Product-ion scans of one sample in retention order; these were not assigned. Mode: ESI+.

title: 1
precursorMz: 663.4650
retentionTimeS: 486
ProductMz,RA
622.031,10
663.466,100

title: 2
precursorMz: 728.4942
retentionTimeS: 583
ProductMz,RA
233.176,4
728.497,100

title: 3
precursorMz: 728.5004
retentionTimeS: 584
ProductMz,RA
117.090,3
337.100,4
728.497,100

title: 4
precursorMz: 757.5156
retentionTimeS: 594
ProductMz,RA
389.257,3
621.421,4
755.461,5
757.517,100

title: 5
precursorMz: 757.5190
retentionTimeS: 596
ProductMz,RA
117.091,4
447.301,2
505.336,2
506.342,2
563.383,2
680.471,3
755.455,6
757.517,100

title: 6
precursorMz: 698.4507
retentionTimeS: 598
ProductMz,RA
649.411,5
675.443,5
675.942,6
698.451,100

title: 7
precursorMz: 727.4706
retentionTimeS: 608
ProductMz,RA
704.471,8
704.956,5
727.470,100

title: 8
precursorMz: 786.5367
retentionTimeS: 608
ProductMz,RA
115.073,2
157.101,2
175.134,2
184.073,4
186.124,2
284.812,2
313.201,2
389.258,2
505.340,2
563.369,2
786.541,100

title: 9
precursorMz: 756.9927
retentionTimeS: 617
ProductMz,RA
184.074,4
284.817,4
733.482,4
733.993,5
734.496,4
755.457,5
756.994,100

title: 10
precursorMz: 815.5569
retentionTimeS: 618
ProductMz,RA
273.184,2
337.102,2
389.253,2
447.297,4
505.342,3
621.416,2
679.453,2
815.561,100

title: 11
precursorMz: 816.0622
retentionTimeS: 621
ProductMz,RA
175.134,4
184.081,2
190.902,2
233.179,3
505.335,2
563.375,2
621.420,3
679.474,3
680.465,2
737.508,2
795.533,2
814.554,14
816.062,100

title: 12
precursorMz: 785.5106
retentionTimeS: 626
ProductMz,RA
87.046,7
184.071,5
284.810,3
341.189,3
417.243,2
475.291,3
533.322,2
649.413,2
707.450,3
762.504,4
763.008,3
785.513,100

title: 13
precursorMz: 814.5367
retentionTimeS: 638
ProductMz,RA
87.044,3
190.902,3
200.120,3
417.245,4
533.328,4
591.381,3
649.414,3
707.453,3
814.534,100

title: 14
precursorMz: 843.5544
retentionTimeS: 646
ProductMz,RA
200.119,2
417.241,3
475.287,3
533.327,3
534.328,2
649.413,2
650.408,2
820.553,2
821.064,3
841.073,3
841.596,2
843.555,100

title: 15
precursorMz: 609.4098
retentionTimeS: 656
ProductMz,RA
310.313,5
505.332,5
607.376,6
607.523,8
609.415,100

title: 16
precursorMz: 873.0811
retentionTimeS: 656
ProductMz,RA
157.124,2
200.121,2
203.126,2
359.197,3
417.244,3
475.284,4
533.334,5
591.374,4
649.415,3
650.423,2
702.579,2
707.461,4
849.574,3
870.092,2
873.076,100

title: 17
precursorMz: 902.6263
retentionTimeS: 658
ProductMz,RA
117.092,3
389.251,3
447.287,3
563.373,4
621.409,3
622.421,3
679.464,3
737.509,5
902.622,100

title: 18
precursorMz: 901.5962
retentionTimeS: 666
ProductMz,RA
87.044,4
157.120,3
229.142,2
417.246,2
475.285,4
533.327,3
591.363,2
649.411,4
650.413,2
707.457,5
765.499,3
766.496,2
823.523,2
899.115,2
899.629,3
901.597,100

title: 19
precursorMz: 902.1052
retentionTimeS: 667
ProductMz,RA
87.047,2
200.117,2
475.286,4
533.326,4
591.374,2
649.413,4
707.460,3
765.494,3
823.544,2
879.097,2
881.578,1
899.616,3
902.098,100

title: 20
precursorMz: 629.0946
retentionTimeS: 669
ProductMz,RA
175.134,3
389.253,3
505.341,3
621.424,4
629.092,100

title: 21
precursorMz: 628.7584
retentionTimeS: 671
ProductMz,RA
371.239,2
380.249,4
389.252,3
447.295,4
505.337,4
621.427,3
625.385,3
628.759,100

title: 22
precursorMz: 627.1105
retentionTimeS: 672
ProductMz,RA
380.743,5
389.250,6
438.287,6
438.787,5
447.294,7
542.010,12
560.017,5
623.034,12
623.782,5
624.033,100
624.375,8
625.042,14
625.311,9
625.385,7

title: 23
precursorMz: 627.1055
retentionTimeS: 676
ProductMz,RA
371.243,7
409.269,10
447.301,8
612.740,14
621.414,8
623.032,7
624.037,100
624.383,10

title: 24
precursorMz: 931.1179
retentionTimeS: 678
ProductMz,RA
157.124,4
417.245,4
475.305,2
533.331,3
591.368,3
649.414,3
707.454,4
765.506,2
823.536,2
881.564,2
928.094,2
928.650,2
929.141,2
931.120,100

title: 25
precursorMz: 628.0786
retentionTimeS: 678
ProductMz,RA
190.903,8
625.025,17
625.300,12
628.074,100

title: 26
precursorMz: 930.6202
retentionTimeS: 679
ProductMz,RA
87.044,3
99.080,3
229.138,3
417.246,4
475.293,3
533.326,3
534.321,4
591.368,4
823.535,2
881.580,3
907.605,3
928.640,3
930.620,100

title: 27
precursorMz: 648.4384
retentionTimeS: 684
ProductMz,RA
176.066,2
438.285,3
447.292,4
648.440,100

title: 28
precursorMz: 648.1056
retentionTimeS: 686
ProductMz,RA
389.249,2
438.289,2
448.302,1
467.302,2
496.332,2
525.354,2
563.388,2
632.423,1
632.760,2
648.103,100

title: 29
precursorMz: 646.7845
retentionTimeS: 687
ProductMz,RA
135.008,48
162.050,60
409.270,53
409.770,55
417.252,45
438.281,55
447.304,49
496.329,60
563.380,71
632.423,100

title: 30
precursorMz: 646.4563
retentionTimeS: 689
ProductMz,RA
293.183,28
380.245,32
409.266,41
438.290,31
438.792,28
447.297,56
452.293,34
475.289,29
533.340,41
563.373,41
621.417,59
632.086,100
632.431,35
632.774,43
633.091,34

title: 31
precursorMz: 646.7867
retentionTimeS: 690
ProductMz,RA
134.999,72
157.103,81
162.052,83
175.127,92
380.244,81
438.289,91
447.297,84
467.298,85
475.286,88
533.332,75
563.372,71
621.422,100
632.088,74
632.418,83
632.738,75

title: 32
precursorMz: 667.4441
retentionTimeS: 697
ProductMz,RA
162.048,4
176.068,5
438.287,5
447.302,5
651.441,5
651.772,6
667.448,100

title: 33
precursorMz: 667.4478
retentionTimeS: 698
ProductMz,RA
135.002,3
389.254,3
423.268,3
533.340,2
651.761,3
667.449,100

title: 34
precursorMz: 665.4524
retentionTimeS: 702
ProductMz,RA
389.250,84
394.249,57
423.268,59
438.289,100
452.278,61
525.356,80
563.377,58
621.417,71
651.439,76
652.111,64
652.443,58

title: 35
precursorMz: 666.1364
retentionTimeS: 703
ProductMz,RA
135.004,98
136.063,45
351.222,44
380.250,99
438.293,52
467.296,57
467.811,44
505.323,51
533.334,62
564.384,47
591.357,55
651.424,100
651.770,84
652.432,66

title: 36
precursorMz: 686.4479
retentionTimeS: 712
ProductMz,RA
134.999,3
176.064,4
475.289,4
591.369,4
667.457,7
670.789,3
671.116,5
671.457,4
683.443,4
684.418,4
686.446,100

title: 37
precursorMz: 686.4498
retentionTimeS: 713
ProductMz,RA
452.285,3
452.780,2
475.285,3
481.307,3
591.378,3
649.411,2
670.772,3
671.122,6
683.440,4
684.440,3
686.449,100

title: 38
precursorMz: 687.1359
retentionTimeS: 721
ProductMz,RA
135.004,3
162.050,2
389.246,2
447.296,2
505.338,2
525.356,3
563.373,3
683.445,2
684.428,2
685.439,13
687.134,100

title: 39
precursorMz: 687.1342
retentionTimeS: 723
ProductMz,RA
135.004,2
176.067,3
389.251,2
409.269,2
447.292,2
467.305,2
467.811,2
505.330,2
563.378,2
679.490,2
685.433,11
687.137,100

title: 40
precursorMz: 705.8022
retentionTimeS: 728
ProductMz,RA
132.987,7
135.003,9
394.248,5
481.295,5
686.793,7
687.137,10
690.135,8
690.468,5
690.794,6
691.132,6
705.801,100

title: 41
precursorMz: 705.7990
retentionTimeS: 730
ProductMz,RA
135.001,6
162.049,3
423.255,3
475.306,3
481.306,5
669.472,3
687.132,3
687.470,3
690.128,6
690.466,5
690.802,7
691.125,3
705.800,100

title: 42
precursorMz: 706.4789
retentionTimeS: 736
ProductMz,RA
135.001,6
176.069,10
467.318,4
475.285,7
621.422,4
690.125,5
690.462,4
690.800,4
703.554,6
706.482,100

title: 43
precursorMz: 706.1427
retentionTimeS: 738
ProductMz,RA
135.001,5
706.144,100

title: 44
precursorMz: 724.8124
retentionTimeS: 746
ProductMz,RA
135.001,16
162.049,7
176.062,7
315.002,7
481.306,6
510.329,6
685.438,19
706.139,11
706.486,7
706.821,7
710.161,6
724.809,100

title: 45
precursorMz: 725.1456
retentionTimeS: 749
ProductMz,RA
135.004,13
685.436,8
706.146,9
706.483,7
709.480,7
709.813,7
725.147,100

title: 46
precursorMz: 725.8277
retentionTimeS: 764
ProductMz,RA
135.004,7
685.437,4
686.447,5
725.831,100

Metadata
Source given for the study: food fermentation metagenome
Mass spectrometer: maXis
Preparation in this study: Standard ethanol extraction; C18 reversed-phase UHPLC on a Bruker maXis Impact, positive polarity LC-MS/MS.
This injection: material: washed cheese; food category: Cheese_cow_soft_not_bloomy; extract: ethanol; method: C18 RP-UHPLC, positive, maXis Impact
Title: GFOP - Food - Plate7 cheese
MassIVE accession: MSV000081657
